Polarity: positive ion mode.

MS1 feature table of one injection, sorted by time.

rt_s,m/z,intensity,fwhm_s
870,186.988,3.2e1,8
870,580.597,1.2e1,4
870,293.897,1.0e1,4
870,367.197,1.5e1,4
870,479.449,9.1e0,3
871,165.992,2.0e1,11
871,506.477,1.6e1,12
871,554.567,1.3e1,5
871,592.596,1.7e1,4
871,117.964,1.1e1,17
871,927.260,1.0e1,6
872,284.923,2.3e1,6
872,494.482,1.4e1,5
872,576.559,1.1e1,7
872,578.194,9.1e0,4
872,539.203,3.8e1,4
872,540.215,1.5e1,7
872,113.966,1.5e1,6
873,466.277,3.6e1,7
873,223.991,2.2e1,11
873,540.565,9.1e0,6
874,505.259,3.7e1,10
874,245.893,2.6e1,6
874,144.990,1.7e1,3
874,566.571,1.3e1,6
874,588.550,1.3e1,4
875,270.100,4.4e1,18
875,448.264,3.6e1,15
875,492.455,1.2e1,5
875,399.309,1.0e1,4
875,550.539,1.9e1,9
875,165.993,1.6e1,6
875,534.507,1.1e1,6
876,539.198,5.1e1,22
876,311.262,4.2e1,12
876,483.291,1.3e1,5
876,646.633,1.0e1,3
877,256.270,4.7e1,4
877,508.490,1.7e1,11
877,101.010,1.3e1,15
877,505.259,4.2e1,11
877,604.584,1.4e1,6
877,290.621,1.3e1,9
878,520.488,1.3e1,4
878,182.968,3.2e1,12
878,271.102,1.6e1,5
878,540.197,1.4e1,13
878,606.603,1.3e1,9
879,536.525,1.9e1,4
879,534.496,1.3e1,4
879,620.618,1.3e1,4
879,618.609,1.2e1,2
879,648.664,1.5e1,10
879,468.461,1.1e1,3
880,570.474,1.2e1,7
880,244.884,1.0e1,7
880,638.322,2.9e1,6
880,142.995,2.1e1,5
880,622.645,1.5e1,3
880,895.411,1.0e1,4
881,578.567,2.2e1,5
881,256.922,1.8e1,4
881,117.964,1.2e1,5
881,546.496,1.1e1,4
881,530.484,1.1e1,9
881,520.500,1.5e1,3
881,538.536,1.4e1,5
881,241.891,1.4e1,4
882,566.569,1.8e1,6
882,650.682,1.1e1,3
882,182.970,3.5e1,6
882,483.279,1.6e1,9
882,636.642,1.3e1,6
882,490.448,1.1e1,5
883,467.278,1.7e1,4
883,522.510,1.7e1,3
884,245.889,2.7e1,8
884,165.996,2.1e1,5
884,596.596,1.4e1,5
884,562.540,1.6e1,9
884,628.587,1.4e1,3
884,660.660,1.0e1,4
885,144.989,1.7e1,5
885,620.629,1.5e1,7
885,571.489,1.1e1,7
885,580.585,1.7e1,5
886,302.987,2.1e1,5
886,639.142,1.6e1,5
886,644.608,1.5e1,4
886,313.910,1.0e1,6
886,564.549,2.3e1,3
886,241.896,2.0e1,7
887,541.208,3.5e1,5
887,536.530,1.9e1,4
887,554.563,1.9e1,5
887,270.103,2.7e1,5
887,456.451,1.1e1,4
887,588.568,1.0e1,4
888,145.962,2.4e1,2
888,927.244,1.5e1,4
888,526.535,1.4e1,4
888,182.196,1.2e1,5
888,595.601,1.1e1,5
888,540.548,1.8e1,8
888,662.660,1.8e1,7
888,466.456,1.6e1,3
888,524.522,1.4e1,8
888,149.025,1.2e1,6
889,284.916,3.5e1,7
889,588.546,1.4e1,4
889,498.500,1.1e1,4
889,510.499,2.0e1,3
889,448.257,1.6e1,4
889,638.664,1.1e1,4
889,156.996,1.0e1,4
889,158.966,1.0e1,3
889,647.631,9.1e0,5
890,895.409,1.2e1,4
890,578.575,2.6e1,5
890,608.617,2.0e1,6
890,138.978,1.2e1,2
890,250.873,1.0e1,8
891,467.278,2.4e1,3
891,618.603,2.3e1,3
891,482.477,2.0e1,8
891,512.528,1.5e1,4
891,113.966,1.3e1,5
891,563.559,1.2e1,4
891,433.238,1.0e1,5
891,466.272,2.3e1,6
891,522.514,1.9e1,8
891,840.519,1.1e1,7
892,508.499,2.6e1,13
892,496.486,2.3e1,10
892,144.985,2.2e1,6
892,607.605,1.2e1,5
892,591.567,1.0e1,4
892,112.520,4.9e1,21
892,114.018,1.2e1,25
893,282.284,4.7e1,8
893,592.591,2.2e1,10
893,244.891,1.5e1,8
893,408.363,1.0e1,4
893,574.541,1.4e1,6
894,117.962,2.0e1,8
894,535.516,1.1e1,5
894,144.990,2.7e1,4
894,581.590,1.5e1,5
895,520.502,2.0e1,4
895,448.262,1.7e1,10
895,142.995,2.9e1,11
895,622.642,2.4e1,5
895,616.582,2.0e1,4
895,648.640,1.9e1,5
895,676.684,1.1e1,6
896,624.639,1.7e1,7
896,484.490,1.5e1,5
896,885.557,1.5e1,3
896,154.971,1.4e1,5
896,560.519,1.4e1,6
896,686.660,1.0e1,8
897,595.600,1.6e1,6
897,652.681,1.1e1,4
897,284.913,4.6e1,6
897,566.567,2.4e1,5
897,580.583,2.3e1,9
897,610.625,2.2e1,7
897,141.961,2.2e1,4
897,592.584,2.1e1,5
897,565.560,1.6e1,5
897,539.542,1.6e1,5
897,542.212,1.4e1,4
897,647.641,1.0e1,4
898,245.887,3.7e1,5
898,302.980,2.7e1,17
898,606.593,2.3e1,4
898,553.555,1.7e1,6
898,638.652,1.6e1,3
898,605.577,1.3e1,6
898,666.687,1.1e1,5
898,245.890,4.6e1,4
898,540.548,2.9e1,8
898,156.994,2.0e1,4
898,510.518,1.5e1,4
898,304.982,1.3e1,3
899,568.589,2.3e1,9
899,593.589,1.4e1,10
899,554.579,1.4e1,3
899,493.466,1.3e1,7
899,589.561,9.1e0,10
899,682.160,9.1e0,5
899,101.009,2.3e1,5
899,650.673,1.4e1,5
899,113.521,1.4e1,8
899,630.618,1.4e1,8
899,533.480,1.4e1,4
899,137.967,1.3e1,4
899,600.556,1.1e1,2
900,142.992,3.4e1,4
900,546.512,1.9e1,2
